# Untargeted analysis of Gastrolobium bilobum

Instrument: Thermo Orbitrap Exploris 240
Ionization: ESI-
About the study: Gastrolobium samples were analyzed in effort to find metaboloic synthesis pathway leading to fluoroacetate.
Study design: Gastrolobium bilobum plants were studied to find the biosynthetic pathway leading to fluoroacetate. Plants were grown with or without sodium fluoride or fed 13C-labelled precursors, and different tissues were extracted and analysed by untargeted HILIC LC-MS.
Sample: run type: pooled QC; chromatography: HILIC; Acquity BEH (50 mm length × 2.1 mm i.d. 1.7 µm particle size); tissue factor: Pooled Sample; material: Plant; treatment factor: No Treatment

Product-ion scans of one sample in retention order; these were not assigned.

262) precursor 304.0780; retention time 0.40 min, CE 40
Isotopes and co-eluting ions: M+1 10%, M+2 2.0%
61.9884 1000 / 202.0788 205 / 203.0831 34 / 62.9854 33

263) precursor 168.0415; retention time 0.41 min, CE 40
126.0310 1000 / 168.0417 99 / 52.6241 66 / 43.1770 64 / 46.8249 61 / 42.7738 60 / 110.2698 57 / 118.6252 55 / 89.3538 53 / 113.4718 53 / 93.1375 51 / 77.1113 50 / 119.5019 50 / 74.1692 50

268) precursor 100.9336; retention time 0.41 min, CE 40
83.9307 1000 / 44.4999 537 / 64.2879 534 / 50.8237 508 / 61.0937 497

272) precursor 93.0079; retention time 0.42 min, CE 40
47.0025 1000 / 44.9983 884 / 65.0303 55

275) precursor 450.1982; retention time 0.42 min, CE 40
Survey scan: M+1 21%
61.9884 1000 / 202.0789 118

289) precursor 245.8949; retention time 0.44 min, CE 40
61.9884 1000 / 245.8951 341 / 199.9019 222 / 202.0789 127 / 153.9088 30

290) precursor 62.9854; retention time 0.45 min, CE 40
62.9855 1000 / 49.7651 13 / 61.4761 13

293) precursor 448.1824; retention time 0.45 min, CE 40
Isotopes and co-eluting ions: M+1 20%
61.9884 1000 / 202.0788 50

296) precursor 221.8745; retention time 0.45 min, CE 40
159.8868 1000 / 61.9884 808 / 202.0789 615 / 221.8747 105 / 203.0822 47

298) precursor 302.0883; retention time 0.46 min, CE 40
202.0789 1000 / 61.9884 764 / 239.0932 351 / 203.0817 175 / 59.0139 136 / 227.0512 62 / 195.1022 59 / 142.9289 38 / 116.9291 36 / 182.9658 33

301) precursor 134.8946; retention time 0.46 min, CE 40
99.9260 1000 / 93.0458 285 / 44.0361 198 / 62.0579 187

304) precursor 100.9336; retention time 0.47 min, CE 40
83.9309 1000 / 84.9314 355

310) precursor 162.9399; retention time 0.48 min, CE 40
61.9884 1000 / 118.9926 785 / 116.9205 188 / 91.0554 145

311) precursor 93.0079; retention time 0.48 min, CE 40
47.0024 1000 / 44.9982 851 / 65.0147 66

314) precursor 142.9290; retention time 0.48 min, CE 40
98.9392 1000 / 99.0455 39 / 142.9288 38

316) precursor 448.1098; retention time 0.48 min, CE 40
61.9884 1000 / 202.0788 63

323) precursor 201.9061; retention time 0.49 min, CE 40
116.9285 1000 / 61.9884 153 / 117.9288 117 / 99.9258 51 / 100.9339 35 / 51.9939 31

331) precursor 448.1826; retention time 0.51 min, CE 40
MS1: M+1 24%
61.9884 1000 / 202.0788 144

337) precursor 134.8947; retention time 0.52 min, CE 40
99.9258 1000 / 93.0347 427 / 47.5322 240 / 56.2648 229 / 56.3112 221 / 40.8441 217 / 66.9264 201

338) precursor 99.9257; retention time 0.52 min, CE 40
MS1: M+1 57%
99.9258 1000 / 82.8123 24 / 86.7160 18

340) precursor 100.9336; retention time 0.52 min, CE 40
83.9309 1000 / 84.9310 481 / 91.9191 224

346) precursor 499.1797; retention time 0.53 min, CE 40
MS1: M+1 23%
112.9856 1000 / 202.0789 373 / 68.9958 349 / 203.0824 52

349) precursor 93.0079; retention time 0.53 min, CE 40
47.0025 1000 / 44.9982 914 / 65.0145 175 / 66.0098 136 / 52.0170 58

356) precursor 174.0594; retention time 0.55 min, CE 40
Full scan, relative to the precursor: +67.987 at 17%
99.9257 1000 / 85.9468 350 / 174.0594 239 / 125.9416 173 / 129.9368 162 / 101.9414 155 / 100.9336 153 / 61.9885 150 / 143.9523 107 / 83.9311 102 / 136.8626 92 / 73.0382 80 / 151.1026 71

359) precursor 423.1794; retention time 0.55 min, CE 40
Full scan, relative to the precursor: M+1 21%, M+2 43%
202.0786 1000 / 203.0822 147 / 61.9885 72 / 56.0208 36

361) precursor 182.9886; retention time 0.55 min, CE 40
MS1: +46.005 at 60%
112.9856 1000 / 68.9958 536 / 61.9885 333 / 115.0406 71 / 121.0302 69 / 182.9881 64 / 165.2054 53 / 71.9724 49 / 107.0109 44

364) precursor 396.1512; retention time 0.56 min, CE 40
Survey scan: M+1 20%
61.9884 1000 / 202.0788 439 / 311.1693 69 / 203.0824 64 / 227.0470 42

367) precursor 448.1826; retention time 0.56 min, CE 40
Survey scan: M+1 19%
61.9884 1000 / 202.0789 48

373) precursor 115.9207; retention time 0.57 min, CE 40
115.9207 1000 / 99.9258 195 / 89.0146 66

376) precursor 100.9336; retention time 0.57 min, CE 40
84.9313 1000 / 83.9308 833 / 100.9339 700 / 82.8912 483

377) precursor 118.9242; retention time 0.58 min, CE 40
118.9242 1000 / 101.9241 15 / 77.9119 12

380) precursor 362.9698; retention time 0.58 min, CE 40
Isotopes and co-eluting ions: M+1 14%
202.0789 1000 / 61.9884 249 / 203.0820 173 / 318.9797 117 / 168.9898 105 / 114.9498 80 / 287.1046 71 / 331.0939 55 / 118.9930 54 / 202.9286 45 / 158.9396 41 / 164.0350 33 / 197.8356 32

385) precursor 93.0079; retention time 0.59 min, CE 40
47.0024 1000 / 44.9982 904 / 66.0100 147 / 65.0146 98

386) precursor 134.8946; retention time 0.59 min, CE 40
99.9261 1000 / 93.0457 936 / 93.0338 434 / 106.0483 368 / 46.0630 360 / 44.9985 318

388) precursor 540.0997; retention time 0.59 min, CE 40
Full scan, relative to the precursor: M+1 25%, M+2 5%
478.1073 1000 / 61.9884 644 / 202.0789 548 / 315.0472 340 / 314.0445 151 / 244.0326 115 / 272.0279 107 / 243.0288 101 / 271.0246 91 / 203.0818 88 / 286.0441 80 / 300.0234 47 / 316.0544 36 / 258.0491 34

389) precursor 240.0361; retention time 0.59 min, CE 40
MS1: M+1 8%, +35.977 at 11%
61.9884 1000 / 202.0788 999 / 203.0832 190 / 202.1033 34

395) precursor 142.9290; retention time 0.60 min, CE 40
98.9392 1000 / 113.9263 33 / 44.9984 32

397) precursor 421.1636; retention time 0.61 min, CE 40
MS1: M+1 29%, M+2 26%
202.0788 1000 / 421.1656 183 / 203.0831 155 / 61.9886 81 / 227.0613 34 / 157.1132 31

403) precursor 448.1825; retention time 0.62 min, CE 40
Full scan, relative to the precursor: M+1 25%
61.9884 1000 / 202.0788 92

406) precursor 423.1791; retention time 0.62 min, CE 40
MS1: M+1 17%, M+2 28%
202.0789 1000 / 423.1739 189 / 203.0829 161 / 227.0480 76 / 205.1241 54 / 61.9885 46 / 117.1537 36 / 354.8717 35 / 52.9582 32 / 128.0882 31

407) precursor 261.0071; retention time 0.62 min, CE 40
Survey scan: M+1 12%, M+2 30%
100.9337 1000 / 202.0790 754 / 203.0833 147 / 116.9287 66 / 175.1661 32 / 115.9213 31

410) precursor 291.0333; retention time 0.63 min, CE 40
202.0788 1000 / 112.9857 575 / 68.9958 298 / 116.9287 164 / 203.0822 162 / 79.9575 57 / 61.9885 56 / 100.9340 55 / 203.1046 45 / 227.0549 41 / 129.1640 34

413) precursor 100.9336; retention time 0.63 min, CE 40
83.9310 1000 / 84.9312 564 / 49.8127 324 / 66.4886 302 / 58.6866 280

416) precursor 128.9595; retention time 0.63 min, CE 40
44.9982 1000 / 84.9387 642 / 80.9652 222 / 85.0297 80 / 57.0348 50 / 99.9255 45 / 55.0183 41 / 51.0176 37

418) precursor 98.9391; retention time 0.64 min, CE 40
98.9392 1000 / 71.0139 57

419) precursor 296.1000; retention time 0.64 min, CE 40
202.0790 1000 / 61.9883 213 / 203.0835 207 / 202.0566 73 / 54.9517 35

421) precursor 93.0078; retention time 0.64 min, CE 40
47.0024 1000 / 44.9982 733 / 66.0100 137 / 65.0144 110

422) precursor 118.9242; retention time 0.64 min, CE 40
118.9242 1000 / 118.9929 33 / 118.9555 14 / 119.0172 13

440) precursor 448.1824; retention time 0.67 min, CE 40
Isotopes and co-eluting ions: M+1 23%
61.9884 1000 / 202.0788 178

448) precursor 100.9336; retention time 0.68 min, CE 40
83.9310 1000 / 84.9314 584 / 65.9373 338

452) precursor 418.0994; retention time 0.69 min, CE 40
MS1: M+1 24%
61.9884 1000 / 202.0788 751 / 203.0834 141 / 146.9660 50

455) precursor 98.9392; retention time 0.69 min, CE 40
98.9391 1000 / 71.0138 182 / 42.9654 18

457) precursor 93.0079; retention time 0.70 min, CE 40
47.0025 1000 / 44.9982 922 / 65.0147 158 / 66.0099 132

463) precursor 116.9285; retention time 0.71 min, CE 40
116.9286 1000 / 99.9258 123 / 73.0295 16 / 89.0244 6 / 99.0089 6 / 103.8647 6 / 48.9642 5

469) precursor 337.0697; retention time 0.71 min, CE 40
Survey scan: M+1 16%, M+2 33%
202.0789 1000 / 203.0826 146 / 118.9929 101 / 162.9826 92 / 234.0768 87 / 144.9920 58 / 164.0716 56 / 145.0505 36 / 319.1285 35 / 131.8290 35 / 206.1734 34 / 91.9012 33

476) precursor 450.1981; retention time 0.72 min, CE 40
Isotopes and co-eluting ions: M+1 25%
61.9884 1000 / 202.0788 266 / 203.0835 40

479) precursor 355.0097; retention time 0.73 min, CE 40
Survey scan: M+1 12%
118.9925 1000 / 202.0788 715 / 162.9823 626 / 116.9286 371 / 84.9388 118 / 100.9336 117 / 203.0831 116 / 99.9260 62 / 175.0398 56 / 61.9887 35 / 163.0406 34 / 311.1660 32

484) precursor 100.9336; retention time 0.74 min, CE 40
83.9306 1000 / 84.9309 422 / 66.0554 344

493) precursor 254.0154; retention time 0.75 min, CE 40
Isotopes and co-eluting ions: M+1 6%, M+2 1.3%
61.9883 1000 / 202.0787 577 / 203.0827 95 / 227.0662 41 / 62.9856 38

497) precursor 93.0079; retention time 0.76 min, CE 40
47.0024 1000 / 44.9982 797 / 65.0147 78 / 66.0096 68 / 53.9553 49
